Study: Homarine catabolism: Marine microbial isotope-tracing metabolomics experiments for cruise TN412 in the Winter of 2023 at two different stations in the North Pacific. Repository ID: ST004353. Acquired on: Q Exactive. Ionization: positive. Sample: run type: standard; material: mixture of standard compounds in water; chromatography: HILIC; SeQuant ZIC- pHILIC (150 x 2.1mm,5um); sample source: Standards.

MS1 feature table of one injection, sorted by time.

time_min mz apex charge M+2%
7.54 114.055 6.6e4 - -
7.54 191.111 5.7e4 - -
7.54 315.195 5.6e4 - -
7.55 185.063 3.1e5 - -
7.55 287.164 1.9e5 - -
7.55 173.011 1.3e5 - -
7.55 257.153 8.9e4 - -
7.57 168.033 4.9e4 - -
7.57 480.117 3.9e4 - -
7.60 417.134 1.6e5 - -
7.60 168.099 7.7e4 - -
7.60 353.937 5.8e4 - -
7.60 247.072 5.3e4 - -
7.62 130.159 1.2e5 - -
7.62 330.060 8.9e4 - -
7.62 349.092 5.7e4 - -
7.62 115.123 5.6e4 - -
7.62 352.036 4.9e4 - -
7.62 166.050 4.5e4 - -
7.62 313.144 4.4e4 - -
7.63 119.090 1.2e5 - -
7.63 318.155 4.3e4 - -
7.65 148.061 1.7e5 - -
7.65 388.208 1.5e5 - -
7.65 90.092 1.2e5 - -
7.65 213.087 7.8e4 - -
7.65 248.088 7.1e4 - -
7.65 158.081 6.7e4 - -
7.65 339.265 4.0e4 - -
7.66 336.326 5.5e4 - -
7.66 73.065 4.3e4 - -
7.67 270.148 3.2e4 - -
7.69 209.059 1.1e5 - -
7.69 279.159 5.1e4 - -
7.69 329.280 5.0e4 - -
7.71 167.038 1.3e5 - -
7.71 129.066 8.2e4 - -
7.71 161.096 5.6e4 - -
7.71 97.040 3.7e4 - -
7.72 159.031 3.3e4 - -
7.72 67.042 3.0e4 - -
7.74 213.094 6.6e4 - -
7.74 151.098 4.4e4 - -
7.74 241.003 4.2e4 - -
7.74 199.169 3.5e4 - -
7.74 89.080 3.2e4 - -
7.75 289.015 1.0e5 - -
7.75 358.091 4.7e4 - -
7.75 291.051 4.5e4 - -
7.75 97.065 3.1e4 - -
7.77 198.185 5.3e4 - -
7.77 178.123 4.7e4 - -
7.77 392.288 4.2e4 - -
7.77 226.180 3.1e4 - -
7.78 112.421 3.4e4 - -
7.80 206.028 1.5e5 - -
7.80 140.107 4.9e4 - -
7.83 140.082 3.2e5 - -
7.83 97.077 3.1e5 - -
7.83 101.071 2.9e5 - -
7.83 137.082 2.0e5 - -
7.83 136.087 1.6e5 - -
7.83 123.067 1.4e5 - -
7.83 126.066 1.2e5 - -
7.83 149.082 1.1e5 - -
7.83 163.098 1.0e5 - -
7.83 157.097 9.0e4 - -
7.83 164.093 7.6e4 - -
7.83 139.098 7.5e4 - -
7.83 109.076 7.5e4 - -
7.83 152.082 7.4e4 - -
7.83 139.050 6.8e4 - -
7.83 138.103 6.3e4 - -
7.83 148.087 5.4e4 - -
7.83 220.118 5.3e4 - -
7.83 126.103 4.8e4 - -
7.83 191.092 4.7e4 - -
7.86 115.948 1.1e5 - -
7.86 75.100 8.0e4 - -
7.86 148.958 7.4e4 - -
7.86 102.034 6.9e4 - -
7.86 366.176 4.8e4 - -
7.86 144.077 4.5e4 - -
7.88 324.165 1.2e5 - -
7.89 119.992 2.6e5 - -
7.89 100.937 2.3e5 - -
7.89 329.121 1.5e5 - -
7.89 338.145 1.3e5 - -
7.89 101.060 9.7e4 - -
7.89 104.969 8.9e4 - -
7.89 126.092 4.9e4 - -
7.91 141.001 2.3e5 - -
7.91 194.118 1.3e5 - -
7.91 178.385 1.2e5 - -
7.91 117.055 1.1e5 - -
7.91 179.628 1.1e5 - -
7.91 203.092 1.0e5 - -
7.91 136.994 9.9e4 - -
7.91 134.007 5.5e4 - -
7.91 77.039 5.4e4 - -
